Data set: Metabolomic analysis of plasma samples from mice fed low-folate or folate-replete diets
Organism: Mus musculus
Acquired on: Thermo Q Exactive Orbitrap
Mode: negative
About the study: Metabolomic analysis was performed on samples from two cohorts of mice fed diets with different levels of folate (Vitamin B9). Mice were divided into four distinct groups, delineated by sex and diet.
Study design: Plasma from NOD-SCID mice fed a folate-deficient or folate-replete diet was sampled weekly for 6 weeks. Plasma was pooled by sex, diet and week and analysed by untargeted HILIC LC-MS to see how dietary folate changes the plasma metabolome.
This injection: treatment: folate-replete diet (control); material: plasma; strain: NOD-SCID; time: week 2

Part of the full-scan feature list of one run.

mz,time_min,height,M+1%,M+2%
804.557,1.62,2.3e5,-,-
774.546,1.62,2.3e5,-,-
356.268,1.62,2.2e5,-,-
326.271,1.62,2.2e5,-,-
499.381,1.62,1.9e5,-,-
812.551,1.62,1.5e5,-,-
296.260,1.62,1.3e5,-,-
93.731,1.62,8.1e4,-,-
93.621,1.64,3.5e5,-,-
721.484,1.64,3.2e5,61,-
286.223,1.64,3.1e5,-,-
93.732,1.64,1.8e5,-,-
98.396,1.64,1.4e5,-,-
865.550,1.64,1.3e5,-,-
763.567,1.66,4.3e5,-,-
287.231,1.66,3.9e5,-,-
792.546,1.66,3.6e5,-,-
740.528,1.66,3.5e5,-,-
333.281,1.66,3.2e5,-,-
91.065,1.66,3.1e5,-,-
259.200,1.66,2.8e5,-,-
125.900,1.66,2.7e5,-,-
714.513,1.66,2.7e5,-,-
571.168,1.66,2.1e5,-,-
98.510,1.66,2.0e5,-,-
91.178,1.66,2.0e5,-,-
93.845,1.66,1.8e5,-,-
91.064,1.66,1.6e5,-,-
357.281,1.68,4.5e5,-,-
698.491,1.68,4.2e5,-,-
756.561,1.68,3.8e5,-,-
473.365,1.68,3.8e5,-,-
723.499,1.68,2.9e5,-,-
94.069,1.68,2.8e5,-,-
767.548,1.68,2.8e5,-,-
780.560,1.68,2.7e5,-,-
775.553,1.68,2.6e5,-,-
725.515,1.68,2.4e5,-,-
726.516,1.68,2.3e5,-,-
421.333,1.68,2.1e5,-,-
236.179,1.68,1.8e5,-,-
106.041,1.68,1.5e5,-,-
94.180,1.68,1.1e5,-,-
255.123,1.70,3.7e5,-,-
443.318,1.70,2.9e5,-,-
471.349,1.70,2.0e5,-,-
673.484,1.70,1.6e5,-,-
388.156,1.71,4.6e5,-,-
281.126,1.71,4.6e5,-,-
70.314,1.71,4.2e5,-,-
297.281,1.71,4.1e5,-,-
742.543,1.71,3.6e5,-,-
449.365,1.71,3.0e5,-,-
196.985,1.71,2.5e5,-,-
329.192,1.71,2.4e5,-,-
281.214,1.71,2.1e5,-,-
535.474,1.71,2.0e5,-,-
281.373,1.73,4.2e5,-,-
205.160,1.73,4.1e5,-,-
790.544,1.73,3.6e5,-,-
250.195,1.73,2.7e5,-,-
672.472,1.73,2.3e5,-,-
223.029,1.75,3.9e5,-,-
319.229,1.75,3.1e5,-,-
152.995,1.75,2.6e5,-,-
445.333,1.77,4.6e5,-,-
239.060,1.77,4.6e5,-,-
419.318,1.77,3.6e5,-,-
195.176,1.77,2.7e5,-,-
739.516,1.77,2.6e5,-,-
482.240,1.77,2.5e5,-,-
784.591,1.77,2.5e5,-,-
390.240,1.77,2.0e5,-,-
109.041,1.77,1.7e5,-,-
279.254,1.79,4.4e5,-,-
188.097,1.79,4.4e5,-,-
577.377,1.79,4.0e5,-,-
231.168,1.79,3.7e5,-,-
566.327,1.79,3.5e5,-,-
417.302,1.79,3.4e5,-,-
543.330,1.79,2.4e5,-,-
265.181,1.79,2.4e5,-,-
210.163,1.79,2.2e5,-,-
725.516,1.79,2.2e5,-,-
71.013,1.79,2.1e5,-,-
391.286,1.81,2.8e5,-,-
315.255,1.81,2.5e5,-,-
494.266,1.81,1.5e5,-,-
339.255,1.83,4.5e5,-,-
469.366,1.83,4.0e5,-,-
608.358,1.83,3.8e5,-,-
463.344,1.83,3.4e5,-,-
211.171,1.83,3.3e5,-,-
283.228,1.83,3.0e5,-,-
419.258,1.83,2.6e5,-,-
78.959,1.83,2.4e5,-,-
954.590,1.83,2.3e5,-,-
78.958,1.83,2.2e5,-,-
125.001,1.83,2.2e5,-,-
91.065,1.83,1.8e5,-,-
435.313,1.83,1.6e5,-,-
170.131,1.83,1.2e5,-,-
468.251,1.85,3.9e5,-,-
411.243,1.85,3.3e5,-,-
610.376,1.85,3.2e5,-,-
700.505,1.85,1.8e5,-,-
932.605,1.85,1.8e5,-,-
429.302,1.85,1.6e5,-,-
928.574,1.87,4.3e5,44,-
519.330,1.87,3.9e5,-,-
183.103,1.87,3.5e5,-,-
570.344,1.87,3.3e5,-,-
612.392,1.87,3.2e5,-,-
540.332,1.87,2.6e5,-,-
496.282,1.87,2.1e5,-,-
125.900,1.87,2.1e5,-,-
564.334,1.87,1.8e5,-,-
219.140,1.87,1.8e5,-,-
228.161,1.87,1.7e5,-,-
579.392,1.89,4.3e5,-,-
252.161,1.89,2.7e5,-,-
904.575,1.89,2.6e5,-,-
747.521,1.89,2.6e5,-,-
249.150,1.89,1.8e5,-,-
598.375,1.89,1.8e5,-,-
773.540,1.89,1.6e5,-,-
157.051,1.89,1.3e5,-,-
893.580,1.89,1.2e5,-,-
484.259,1.91,3.1e5,-,-
163.113,1.91,2.7e5,-,-
226.182,1.91,2.2e5,-,-
181.124,1.91,2.0e5,-,-
498.290,1.91,1.9e5,-,-
455.220,1.91,1.6e5,-,-
106.041,1.91,1.4e5,-,-
474.264,1.91,9.6e4,-,-
449.328,1.91,7.9e4,-,-
211.134,1.92,2.9e5,-,-
270.172,1.92,2.6e5,-,-
209.095,1.92,1.9e5,-,-
767.549,1.92,1.9e5,-,-
942.591,1.92,1.6e5,-,-
544.342,1.92,1.5e5,-,-
989.665,1.92,1.4e5,-,-
251.130,1.92,1.4e5,-,-
149.097,1.94,4.6e5,-,-
481.314,1.94,4.4e5,-,-
492.311,1.94,2.9e5,-,-
149.010,1.94,2.6e5,-,-
365.141,1.94,2.4e5,-,-
149.134,1.94,1.7e5,-,-
407.221,1.96,4.2e5,23,-
325.239,1.96,2.6e5,-,-
121.102,1.96,1.9e5,-,-
528.295,1.96,1.8e5,-,-
327.255,1.96,1.6e5,-,-
231.161,1.96,1.2e5,-,-
673.486,1.96,1.2e5,-,-
571.347,1.96,1.1e5,-,-
506.325,1.96,1.1e5,-,-
333.208,1.96,1.0e5,-,-
423.253,1.96,9.4e4,-,-
166.041,1.96,8.3e4,-,-
224.130,1.98,4.4e5,-,-
952.577,1.98,2.5e5,-,-
335.224,1.98,2.1e5,-,-
162.116,1.98,2.1e5,-,-
177.093,1.98,1.9e5,-,-
357.175,1.98,1.7e5,-,-
191.108,1.98,1.2e5,-,-
905.578,1.98,1.2e5,-,-
780.558,1.98,9.0e4,-,-
723.498,1.98,8.7e4,-,-
611.381,2.00,1.6e5,-,-
817.548,2.00,1.3e5,-,-
714.512,2.00,1.2e5,-,-
128.997,2.00,7.2e4,-,-
311.224,2.02,4.3e5,-,-
245.049,2.02,3.8e5,-,-
203.129,2.02,3.3e5,-,-
550.316,2.02,3.1e5,-,-
147.118,2.02,2.3e5,-,-
256.192,2.02,2.0e5,-,-
369.157,2.02,1.9e5,-,-
129.056,2.02,1.2e5,-,-
214.182,2.02,1.1e5,-,-
466.309,2.02,1.0e5,-,-
163.077,2.04,3.1e5,-,-
238.109,2.04,2.5e5,-,-
370.155,2.04,1.7e5,-,-
339.690,2.04,1.2e5,-,-
345.208,2.04,1.1e5,-,-
91.066,2.04,1.1e5,-,-
763.518,2.04,1.1e5,-,-
109.041,2.04,9.6e4,-,-
109.975,2.04,7.3e4,-,-
129.092,2.06,3.3e5,-,-
125.900,2.06,1.8e5,-,-
158.119,2.06,1.8e5,-,-
127.113,2.06,1.5e5,-,-
277.146,2.06,1.1e5,-,-
282.021,2.06,1.1e5,-,-
197.119,2.06,9.8e4,-,-
321.193,2.08,2.2e5,-,-
154.100,2.08,2.0e5,-,-
225.150,2.08,1.8e5,-,-
758.575,2.08,9.7e4,-,-
341.234,2.08,8.9e4,-,-
309.208,2.10,3.8e5,19,-
391.286,2.10,2.6e5,-,-
347.155,2.10,2.1e5,-,-
187.098,2.10,1.7e5,-,-
381.205,2.10,1.4e5,-,-
145.124,2.10,1.3e5,-,-
373.152,2.10,1.3e5,-,-
794.561,2.10,1.2e5,-,-
243.174,2.10,1.1e5,-,-
305.144,2.10,1.1e5,-,-
668.401,2.12,2.6e5,35,-
207.067,2.12,2.1e5,-,-
209.130,2.12,1.9e5,-,-
292.128,2.12,1.5e5,-,-
425.232,2.12,1.5e5,-,-
405.266,2.12,1.2e5,-,-
220.147,2.12,1.1e5,-,-
514.285,2.14,3.8e5,-,-
849.610,2.14,2.7e5,-,-
245.140,2.14,2.7e5,-,-
415.199,2.14,2.6e5,-,-
142.100,2.14,2.1e5,-,-
297.208,2.14,2.0e5,-,-
295.192,2.14,2.0e5,-,-
125.900,2.14,1.8e5,-,-
229.145,2.14,1.7e5,-,-
307.193,2.14,1.6e5,-,-
295.157,2.14,1.6e5,-,-
169.088,2.14,1.6e5,-,-
764.569,2.14,1.3e5,-,-
185.083,2.14,9.1e4,-,-
170.119,2.14,8.1e4,-,-
94.180,2.14,7.5e4,-,-
173.119,2.16,4.1e5,-,-
285.208,2.16,4.0e5,-,-
186.114,2.16,2.9e5,-,-
212.130,2.16,2.5e5,-,-
387.204,2.16,1.7e5,-,-
196.098,2.16,1.4e5,-,-
199.135,2.16,1.2e5,-,-
281.161,2.16,1.2e5,-,-
299.187,2.16,1.2e5,-,-
209.119,2.16,1.1e5,-,-
240.125,2.16,8.9e4,-,-
695.470,2.16,8.0e4,-,-
305.177,2.16,7.6e4,-,-
195.114,2.16,6.9e4,-,-
263.151,2.17,4.2e5,-,-
179.036,2.17,4.1e5,-,-
127.077,2.17,3.2e5,-,-
273.171,2.17,3.0e5,-,-
249.187,2.17,2.7e5,-,-
241.085,2.17,2.6e5,-,-
142.070,2.17,2.6e5,-,-
380.258,2.17,2.5e5,-,-
216.125,2.17,2.4e5,-,-
376.227,2.17,2.3e5,-,-
145.087,2.17,2.3e5,-,-
175.098,2.17,1.8e5,-,-
227.087,2.17,1.8e5,-,-
188.039,2.17,1.7e5,-,-
227.130,2.17,1.6e5,-,-
99.009,2.17,1.5e5,-,-
285.172,2.17,1.5e5,-,-
297.171,2.17,1.5e5,-,-
201.114,2.17,1.4e5,-,-
271.156,2.17,1.4e5,-,-
219.124,2.17,1.4e5,-,-
199.098,2.17,1.3e5,-,-
243.124,2.17,1.3e5,-,-
335.172,2.17,1.3e5,-,-
327.219,2.17,1.3e5,-,-
227.166,2.17,1.2e5,-,-
377.271,2.17,1.1e5,-,-
489.323,2.17,1.0e5,-,-
344.209,2.17,1.0e5,-,-
325.203,2.17,9.4e4,-,-
147.093,2.17,8.4e4,-,-
285.126,2.17,8.3e4,-,-
215.093,2.17,7.7e4,-,-
225.125,2.17,7.6e4,-,-
823.586,2.17,7.6e4,-,-
213.114,2.17,7.0e4,-,-
269.176,2.19,4.8e5,-,-
267.124,2.19,4.5e5,-,-
171.050,2.19,4.1e5,-,-
258.172,2.19,3.6e5,-,-
185.028,2.19,3.5e5,-,-
298.167,2.19,3.0e5,-,-
813.740,2.19,2.8e5,116,-
267.161,2.19,2.8e5,-,-
246.099,2.19,2.6e5,-,-
303.128,2.19,2.6e5,-,-
271.192,2.19,2.4e5,-,-
619.053,2.19,2.2e5,-,-
189.114,2.19,2.2e5,-,-
229.156,2.19,1.9e5,-,-
279.161,2.19,1.8e5,-,-
323.093,2.19,1.6e5,-,-
149.061,2.19,1.6e5,-,-
347.136,2.19,1.5e5,-,-
223.109,2.19,1.5e5,-,-
244.156,2.19,1.5e5,-,-
279.103,2.19,1.3e5,-,-
153.093,2.19,1.1e5,-,-
154.088,2.19,1.0e5,-,-
211.098,2.19,1.0e5,-,-
171.067,2.19,9.5e4,-,-
289.167,2.19,9.4e4,-,-
213.078,2.19,9.2e4,-,-
315.182,2.19,9.0e4,-,-
193.051,2.19,8.3e4,-,-
91.789,2.19,8.0e4,-,-
293.107,2.19,8.0e4,-,-
246.208,2.19,7.9e4,-,-
236.093,2.21,3.9e5,-,-
277.112,2.21,2.1e5,-,-
491.339,2.21,2.1e5,-,-
319.123,2.21,1.9e5,-,-
400.199,2.21,1.3e5,-,-
170.083,2.21,9.9e4,-,-
214.085,2.21,9.5e4,-,-
261.135,2.21,7.9e4,-,-
197.083,2.21,5.6e4,-,-
202.109,2.23,2.6e5,-,-
125.900,2.23,1.7e5,-,-
207.013,2.23,1.2e5,-,-
243.161,2.25,3.9e5,13,-
242.050,2.25,1.8e5,-,-
164.072,2.25,1.1e5,-,-
329.032,2.25,8.8e4,-,-
328.123,2.25,7.9e4,-,-
216.110,2.25,7.7e4,-,-
310.130,2.25,7.1e4,-,-
277.130,2.25,7.0e4,-,-
113.061,2.25,6.1e4,-,-
321.148,2.27,2.4e5,-,-
226.019,2.27,9.1e4,-,-
129.052,2.27,6.0e4,-,-
138.056,2.27,5.9e4,-,-
235.122,2.27,5.7e4,-,-
875.626,2.27,5.1e4,-,-
182.046,2.29,2.0e5,-,-
163.041,2.29,2.0e5,-,-
862.560,2.29,6.6e4,-,-
743.547,2.29,4.4e4,-,-
122.073,2.29,3.6e4,-,-
129.061,2.31,8.3e4,-,-
208.066,2.31,5.7e4,-,-
105.056,2.31,4.7e4,-,-
307.033,2.31,4.0e4,-,-
243.088,2.31,4.0e4,-,-
96.288,2.31,3.4e4,-,-
296.134,2.33,8.1e4,-,-
144.046,2.33,4.7e4,-,-
232.024,2.35,1.7e5,-,-
146.025,2.35,1.4e5,-,-
216.084,2.35,5.5e4,-,-
128.072,2.35,4.4e4,-,-
203.093,2.35,3.8e4,-,-
390.054,2.35,3.4e4,-,-
199.008,2.39,1.1e5,-,-
94.069,2.39,8.2e4,-,-
249.136,2.39,3.7e4,-,-
674.490,2.39,3.4e4,-,-
122.025,2.39,3.4e4,-,-
93.035,2.41,2.1e5,-,-
203.003,2.41,1.3e5,-,-
135.046,2.41,6.3e4,-,-
224.023,2.43,1.5e5,-,-
116.929,2.43,1.2e5,-,-
123.045,2.45,3.9e4,-,-
139.077,2.45,3.4e4,-,-
137.025,2.47,2.9e5,-,-
93.035,2.47,2.8e5,-,-
94.069,2.47,8.1e4,-,-
188.003,2.47,7.1e4,-,-
251.130,2.47,4.0e4,-,-
241.977,2.47,3.7e4,-,-
111.045,2.47,3.4e4,-,-
149.001,2.49,1.9e5,-,-
173.991,2.49,1.5e5,-,-
92.984,2.49,1.1e5,-,-
136.017,2.49,8.8e4,-,-
92.026,2.49,4.5e4,-,-
93.621,2.49,3.8e4,-,-
216.084,2.49,3.4e4,-,-
151.040,2.51,2.8e5,-,-
123.057,2.51,1.2e5,-,-
143.072,2.51,1.2e5,-,-
167.072,2.51,3.7e4,-,-
208.099,2.51,3.7e4,-,-
